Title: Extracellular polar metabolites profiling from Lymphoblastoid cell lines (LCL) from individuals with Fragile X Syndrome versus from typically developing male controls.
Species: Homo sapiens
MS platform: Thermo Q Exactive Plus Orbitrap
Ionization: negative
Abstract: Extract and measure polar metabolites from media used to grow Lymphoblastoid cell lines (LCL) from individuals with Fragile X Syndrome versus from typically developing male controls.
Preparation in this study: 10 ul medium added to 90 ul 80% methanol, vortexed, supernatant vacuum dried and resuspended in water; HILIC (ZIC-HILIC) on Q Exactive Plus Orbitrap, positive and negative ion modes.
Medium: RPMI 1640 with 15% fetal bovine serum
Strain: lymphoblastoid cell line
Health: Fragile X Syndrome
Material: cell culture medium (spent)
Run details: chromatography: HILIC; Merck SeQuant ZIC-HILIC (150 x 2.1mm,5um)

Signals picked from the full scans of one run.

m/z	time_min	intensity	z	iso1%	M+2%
130.050	8.78	5.1e5	-	-	-
147.042	8.78	4.6e5	-	-	-
130.086	8.80	1.6e6	-	-	-
214.048	8.80	5.9e5	-	-	-
132.040	8.80	5.3e5	-	-	-
116.927	8.83	1.7e6	-	-	-
129.038	8.85	1.1e6	-	-	-
93.033	8.85	6.1e5	-	-	-
175.046	8.85	4.9e5	-	-	-
301.065	8.87	5.2e5	1	10	-
115.002	8.87	4.6e5	-	-	-
132.029	8.90	1.8e7	1	5	-
88.039	8.90	2.5e6	1	4	-
231.955	8.92	1.3e6	-	-	-
115.919	8.92	1.0e6	-	-	-
131.081	8.92	9.4e5	1	5	-
143.975	8.92	7.7e5	-	-	-
205.960	8.92	5.9e5	1	6	34
89.023	8.94	9.8e6	-	-	-
130.086	8.94	1.5e6	-	-	-
113.023	8.94	1.1e6	1	6	-
174.088	8.94	5.5e5	-	-	-
287.050	8.97	5.8e5	1	7	1
129.018	9.07	4.8e5	-	-	-
175.024	9.09	2.1e6	1	6	-
87.007	9.09	1.7e6	1	3	-
194.905	9.11	3.2e6	-	-	-
195.905	9.11	5.6e5	-	-	-
116.927	9.14	4.5e6	-	-	-
147.029	9.14	2.3e6	1	5	-
117.018	9.16	1.3e7	1	5	-
73.028	9.16	1.1e6	1	4	-
89.023	9.21	7.5e6	-	-	-
117.927	9.21	5.0e5	1	10	-
101.023	9.26	4.1e6	-	-	-
93.033	9.28	5.7e5	-	-	-
145.013	9.36	1.1e7	1	6	1
101.023	9.36	5.9e6	1	4	-
244.939	9.36	5.7e5	-	-	-
200.949	9.36	5.0e5	-	-	-
107.035	9.38	3.8e6	1	4	-
145.051	9.38	1.4e6	-	-	-
131.035	9.38	1.4e6	-	-	-
130.086	9.38	1.2e6	-	-	-
118.040	9.38	9.2e5	-	-	-
157.051	9.38	8.2e5	-	-	-
130.040	9.38	7.3e5	-	-	-
171.067	9.38	7.0e5	-	-	-
121.051	9.38	6.9e5	-	-	-
134.035	9.38	6.4e5	-	-	-
122.035	9.38	6.4e5	-	-	-
120.055	9.38	6.1e5	-	-	-
133.051	9.38	6.1e5	-	-	-
159.067	9.38	5.1e5	-	-	-
136.050	9.38	4.9e5	-	-	-
239.016	9.40	1.1e7	1	6	9
120.011	9.40	1.4e6	1	3	5
109.039	9.40	1.2e6	-	-	-
203.942	9.40	7.1e5	-	-	-
260.999	9.40	5.8e5	1	7	-
250.946	9.40	5.0e5	1	6	48
93.033	9.43	5.9e5	-	-	-
96.968	9.45	4.4e6	-	-	-
78.958	9.45	2.6e6	-	-	-
89.023	9.48	5.7e6	-	-	-
96.968	9.52	5.7e7	-	-	-
115.002	9.55	8.8e5	-	-	-
93.033	9.55	6.0e5	-	-	-
130.086	9.57	1.3e6	-	-	-
88.039	9.57	5.2e5	-	-	-
78.958	9.60	3.3e7	1	0	1
216.928	9.60	6.5e5	-	-	-
98.972	9.60	5.7e5	-	-	-
414.846	9.60	2.6e6	1	6	3
194.946	9.62	1.9e7	1	0	2
176.935	9.62	1.8e7	1	0	2
292.924	9.62	1.4e6	-	-	-
158.924	9.62	1.3e6	-	-	-
314.906	9.62	6.4e5	-	-	-
146.045	9.64	1.0e6	1	8	-
512.823	9.64	8.3e5	-	-	-
132.029	9.64	5.4e5	-	-	-
200.986	9.67	5.2e5	-	-	-
96.968	9.69	5.9e7	-	-	-
133.013	9.69	2.2e7	1	5	1
115.002	9.69	2.8e6	1	5	-
78.958	9.74	1.9e7	-	-	-
261.007	9.77	1.1e6	1	10	5
179.055	9.79	2.3e7	1	7	1
116.927	9.79	1.2e6	-	-	-
80.964	9.79	5.4e5	-	-	-
106.040	9.81	6.7e6	-	-	-
107.035	9.81	4.2e6	-	-	-
161.045	9.81	1.9e6	1	6	-
132.056	9.81	1.7e6	-	-	-
145.051	9.81	1.7e6	1	10	4
109.039	9.81	1.7e6	-	-	-
131.035	9.81	1.3e6	-	-	-
130.086	9.81	1.3e6	-	-	-
83.024	9.81	1.1e6	-	-	-
